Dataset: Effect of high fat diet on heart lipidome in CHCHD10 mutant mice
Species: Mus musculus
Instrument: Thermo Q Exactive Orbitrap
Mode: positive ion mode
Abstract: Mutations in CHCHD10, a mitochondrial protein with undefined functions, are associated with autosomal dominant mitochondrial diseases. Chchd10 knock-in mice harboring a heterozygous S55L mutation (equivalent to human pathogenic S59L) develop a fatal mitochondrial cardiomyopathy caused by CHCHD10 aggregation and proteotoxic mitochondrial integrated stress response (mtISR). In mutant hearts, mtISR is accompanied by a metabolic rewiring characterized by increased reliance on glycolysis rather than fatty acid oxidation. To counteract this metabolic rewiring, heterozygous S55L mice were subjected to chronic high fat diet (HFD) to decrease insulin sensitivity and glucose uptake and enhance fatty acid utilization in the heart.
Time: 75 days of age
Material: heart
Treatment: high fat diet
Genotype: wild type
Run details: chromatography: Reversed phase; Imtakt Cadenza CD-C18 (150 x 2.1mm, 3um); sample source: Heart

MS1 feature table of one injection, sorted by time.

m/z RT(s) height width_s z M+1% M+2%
599.503 1653 1.8e6 9 1 35 -
814.630 1653 1.7e6 9 1 49 -
776.557 1653 1.6e6 9 1 51 -
812.654 1653 1.6e6 9 1 48 -
898.784 1653 1.5e6 9 1 65 -
856.581 1653 1.3e6 7 1 38 -
776.759 1653 1.2e6 11 - - -
759.636 1653 1.2e6 7 1 43 -
766.536 1653 1.2e6 9 - - -
932.309 1653 1.1e6 12 - - -
766.573 1653 1.1e6 9 - - -
731.605 1653 1.0e6 7 1 44 -
1164.384 1653 9.4e5 13 2 125 -
921.730 1653 9.2e5 7 1 71 -
923.744 1653 8.8e5 9 1 65 -
926.813 1653 8.7e5 9 1 66 -
848.768 1653 8.0e5 7 1 52 -
932.509 1653 7.9e5 11 - - -
815.697 1653 7.7e5 7 1 51 -
777.092 1653 7.6e5 13 - - -
794.603 1653 7.5e5 7 - - -
872.768 1653 7.4e5 9 1 69 -
749.530 1653 7.4e5 7 - - -
752.558 1653 7.4e5 7 1 32 -
924.799 1653 7.3e5 9 1 71 -
795.631 1653 7.3e5 7 - - -
928.830 1653 7.2e5 9 1 76 -
895.714 1653 6.9e5 9 1 60 -
744.552 1653 6.8e5 7 - - -
897.728 1653 6.7e5 9 1 56 -
774.540 1653 6.7e5 7 1 57 -
750.540 1653 6.6e5 6 1 52 -
850.783 1653 6.6e5 7 1 62 23
919.713 1653 6.2e5 7 1 51 -
922.784 1653 5.9e5 9 1 62 -
791.576 1653 5.9e5 6 - - -
907.770 1653 5.7e5 7 - - -
950.814 1653 5.7e5 7 1 53 -
1121.175 1653 5.7e5 7 - - -
858.595 1653 5.5e5 7 1 48 -
905.755 1653 5.5e5 7 1 61 -
780.589 1653 5.5e5 7 1 34 -
753.613 1653 5.3e5 6 - - -
818.608 1653 5.2e5 9 1 43 -
791.539 1653 5.1e5 7 - - -
952.828 1653 4.8e5 9 1 72 -
601.519 1653 4.4e5 9 1 45 -
638.571 1653 4.4e5 9 1 52 -
1116.606 1653 4.3e5 11 - - -
948.800 1653 4.2e5 9 1 49 -
934.907 1653 4.0e5 13 1 38 -
879.740 1653 3.9e5 9 - - -
829.797 1653 3.9e5 7 - - -
773.652 1653 3.9e5 9 1 70 -
872.557 1653 3.9e5 6 1 64 -
896.768 1653 3.6e5 10 1 71 -
813.687 1654 8.9e5 7 1 57 -
931.507 1654 6.7e5 12 - - -
1164.133 1654 4.6e5 12 - - -
785.648 1654 3.8e5 7 - - -
1165.135 1656 6.9e5 15 - - -
777.259 1656 5.7e5 11 - - -
1168.884 1656 3.5e5 12 - - -
832.582 1657 5.0e6 7 1 56 -
830.568 1657 4.1e6 5 1 68 -
748.526 1657 1.8e6 9 - - -
792.588 1657 1.7e6 9 1 43 -
764.521 1657 1.5e6 7 1 47 -
703.574 1657 1.4e6 7 1 40 -
790.573 1657 1.4e6 7 - - -
790.536 1657 1.3e6 9 - - -
828.550 1657 1.2e6 7 1 48 -
804.552 1657 1.0e6 7 1 53 -
627.534 1657 1.0e6 7 1 40 -
756.552 1657 9.4e5 7 1 36 -
904.590 1657 9.1e5 7 1 72 -
780.551 1657 8.7e5 7 1 36 -
788.520 1657 8.6e5 5 1 54 -
636.555 1657 8.0e5 7 1 48 -
801.683 1657 7.5e5 9 - - -
767.577 1657 6.7e5 7 1 38 -
663.453 1657 6.5e5 7 1 49 -
524.371 1657 6.1e5 7 1 29 -
738.646 1657 6.0e5 5 - - -
1119.175 1657 5.8e5 5 - - -
767.540 1657 5.7e5 7 - - -
796.630 1657 5.6e5 9 1 29 -
836.542 1657 4.9e5 9 1 37 -
634.540 1657 4.4e5 9 1 45 -
844.523 1657 4.3e5 5 - - -
935.107 1657 4.2e5 12 - - -
887.563 1657 3.9e5 7 - - -
603.534 1657 3.9e5 9 1 34 -
1116.749 1657 3.7e5 15 - - -
745.557 1657 3.7e5 9 - - -
496.339 1657 3.6e5 9 - - -
604.602 1657 3.5e5 7 - - -
513.536 1657 3.4e5 6 - - -
610.540 1657 3.4e5 7 1 22 -
281.197 1774 1.1e6 5 1 14 1
369.351 1782 3.5e5 14 1 31 -
